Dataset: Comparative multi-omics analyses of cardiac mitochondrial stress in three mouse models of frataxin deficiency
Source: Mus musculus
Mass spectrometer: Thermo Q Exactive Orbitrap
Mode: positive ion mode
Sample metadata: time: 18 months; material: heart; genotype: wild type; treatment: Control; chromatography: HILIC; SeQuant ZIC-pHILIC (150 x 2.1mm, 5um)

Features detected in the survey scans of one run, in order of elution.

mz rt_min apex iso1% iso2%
79.021 3.25 1.5e5 - -
120.065 3.25 6.0e4 - -
296.098 3.25 2.4e4 - -
105.042 3.27 2.4e5 - -
123.050 3.27 1.5e5 - -
208.154 3.29 8.0e4 11 -
186.185 3.31 4.0e4 - -
123.078 3.33 3.9e4 - -
123.050 3.35 2.1e5 - -
129.066 3.35 5.0e4 - -
119.060 3.38 9.3e4 - -
164.082 3.38 8.5e4 - -
79.041 3.38 4.9e4 - -
246.187 3.40 3.5e4 - -
117.066 3.40 2.4e4 - -
157.097 3.40 2.3e4 - -
124.052 3.42 2.1e5 10 -
161.092 3.42 1.3e5 9 -
132.077 3.42 3.3e4 - -
123.051 3.44 1.9e5 - -
144.065 3.44 4.9e4 - -
123.062 3.44 4.7e4 - -
123.064 3.44 3.3e4 - -
123.091 3.44 2.9e4 - -
393.297 3.47 5.5e4 - -
154.050 3.47 5.4e4 - -
280.227 3.49 4.7e4 22 -
236.201 3.49 4.1e4 - -
153.066 3.51 3.2e5 9 -
170.092 3.51 1.4e5 - -
175.048 3.51 7.3e4 - -
218.175 3.51 5.5e4 - -
177.066 3.51 4.3e4 - -
235.119 3.51 3.1e4 - -
133.076 3.58 5.2e4 - -
154.086 3.58 2.9e4 - -
126.128 3.62 2.3e5 9 -
96.044 3.65 4.0e5 5 -
165.051 3.65 2.8e5 - -
150.058 3.65 1.1e5 12 -
167.093 3.67 1.3e5 8 -
154.097 3.67 4.2e4 - -
147.076 3.67 2.7e4 - -
123.079 3.71 6.0e4 - -
141.102 3.74 4.7e4 - -
185.954 3.74 2.6e4 - -
82.052 3.76 3.4e5 - -
148.097 3.78 1.1e5 - -
304.211 3.78 8.5e4 17 -
120.056 3.78 5.8e4 - -
165.925 3.83 4.0e4 - -
192.944 3.89 3.9e4 - -
208.064 3.89 3.2e4 - -
165.051 3.92 3.1e5 - -
222.185 3.92 2.6e5 17 -
250.093 3.92 1.7e5 12 -
193.108 3.92 5.4e4 - -
268.998 3.92 4.3e4 - -
134.117 3.92 2.9e4 - -
86.024 3.94 3.1e4 - -
123.941 3.96 3.4e4 - -
148.993 3.98 8.1e4 - -
140.082 4.03 3.4e4 - -
266.211 4.05 8.6e4 23 -
258.170 4.05 6.8e4 17 -
118.122 4.05 2.5e4 - -
281.971 4.19 3.4e4 - -
208.169 4.23 3.3e5 13 -
174.149 4.23 5.2e4 - -
153.066 4.30 6.8e4 - -
107.967 4.39 1.4e5 - -
252.195 4.41 5.1e4 24 -
208.118 4.41 3.1e4 - -
82.052 4.44 3.2e5 - -
358.206 4.44 2.7e4 - -
165.051 4.48 3.5e5 - -
144.982 4.48 3.4e5 5 46
168.065 4.48 4.0e4 - -
233.915 4.48 3.2e4 - -
150.055 4.48 2.8e4 - -
235.913 4.48 2.6e4 - -
152.948 4.48 2.2e4 - -
142.086 4.53 8.9e4 - -
200.139 4.53 3.0e4 - -
504.218 4.55 2.5e4 35 -
256.022 4.57 2.8e4 - -
328.211 4.60 4.7e4 18 -
300.120 4.60 2.2e4 - -
165.051 4.62 3.8e5 - -
212.059 4.62 2.3e5 - -
152.037 4.62 3.9e4 - -
234.040 4.62 3.8e4 - -
96.064 4.64 4.1e4 - -
199.144 4.71 5.0e4 - -
248.169 4.73 1.2e5 - -
245.157 4.73 3.1e4 - -
248.163 4.73 2.3e4 - -
194.154 4.75 3.7e4 - -
244.154 4.80 2.3e5 - -
150.128 4.80 2.3e4 - -
101.071 4.82 2.2e5 - -
238.180 4.82 1.3e5 - -
266.138 4.82 1.1e5 15 -
257.099 4.84 3.5e5 11 -
235.117 4.84 2.7e5 10 -
252.144 4.84 2.6e5 12 -
111.092 4.84 4.7e4 - -
279.081 4.84 2.4e4 - -
217.107 4.87 2.9e5 11 -
240.102 4.87 1.6e5 16 -
173.081 4.87 1.2e5 10 -
155.070 4.87 2.7e4 - -
102.128 4.89 7.2e4 - -
314.180 4.89 5.6e4 - -
208.100 4.89 3.4e4 - -
144.138 4.91 1.0e5 - -
142.123 4.91 6.0e4 - -
284.164 4.91 2.6e4 - -
319.136 4.91 2.5e4 - -
140.143 4.93 8.0e4 - -
172.133 4.93 2.7e4 - -
203.139 4.93 2.4e4 - -
237.106 4.93 2.3e4 - -
182.190 4.96 1.5e5 15 -
220.136 4.96 3.1e4 - -
230.085 5.05 8.1e4 17 -
232.135 5.07 2.5e4 - -
85.028 5.09 4.0e4 - -
189.970 5.09 2.8e4 - -
254.136 5.11 1.3e5 11 -
208.118 5.11 1.2e5 10 22
190.107 5.13 5.0e4 - -
233.152 5.15 7.7e4 - -
316.175 5.15 4.9e4 - -
103.086 5.15 4.5e4 - -
83.063 5.15 3.5e4 - -
222.148 5.15 2.5e4 - -
144.102 5.18 5.2e4 - -
164.107 5.18 3.7e4 - -
216.159 5.18 3.3e4 - -
167.082 5.18 2.5e4 - -
261.120 5.20 2.7e4 - -
218.186 5.22 3.7e4 - -
117.138 5.22 3.3e4 - -
350.094 5.24 1.6e5 18 16
479.191 5.24 1.4e5 22 -
312.111 5.24 6.7e4 - -
177.088 5.24 4.9e4 - -
460.217 5.24 4.8e4 - -
292.035 5.24 4.8e4 - -
587.150 5.24 2.7e4 - -
330.202 5.24 2.3e4 - -
293.103 5.24 2.3e4 - -
178.035 5.24 2.2e4 - -
413.102 5.24 2.2e4 - -
112.087 5.26 1.3e5 - -
290.085 5.26 1.3e5 - -
372.076 5.26 9.2e4 - -
294.100 5.26 7.2e4 - -
194.084 5.26 4.5e4 - -
405.199 5.26 3.8e4 - -
377.012 5.26 2.4e4 - -
76.039 5.26 2.2e4 - -
104.070 5.28 3.1e5 - -
268.084 5.28 9.6e4 - -
229.154 5.28 7.7e4 - -
80.948 5.28 7.5e4 - -
134.117 5.28 5.6e4 - -
231.143 5.28 4.0e4 - -
180.105 5.28 3.9e4 - -
213.123 5.28 3.6e4 - -
147.959 5.28 2.6e4 - -
270.147 5.28 2.5e4 - -
160.062 5.30 4.8e4 - -
279.093 5.30 3.6e4 - -
266.195 5.32 3.4e4 - -
180.101 5.32 2.6e4 - -
117.113 5.32 2.6e4 - -
223.107 5.32 2.2e4 - -
230.139 5.34 2.8e5 - -
139.050 5.34 8.4e4 - -
72.081 5.34 3.0e4 - -
224.164 5.37 9.9e4 - -
115.086 5.37 6.6e4 - -
119.035 5.37 3.6e4 - -
192.138 5.37 2.7e4 - -
153.090 5.37 2.6e4 - -
136.069 5.39 2.7e4 - -
137.059 5.41 2.2e5 6 -
130.086 5.41 1.3e5 10 -
237.168 5.43 8.3e4 - -
158.044 5.45 3.5e4 - -
113.071 5.50 8.9e4 - -
252.139 5.50 2.4e4 - -
130.123 5.52 1.0e5 - -
196.097 5.52 4.8e4 - -
276.180 5.54 4.1e5 14 -
115.069 5.57 4.2e5 - -
275.110 5.57 4.9e4 - -
270.154 5.61 4.9e4 - -
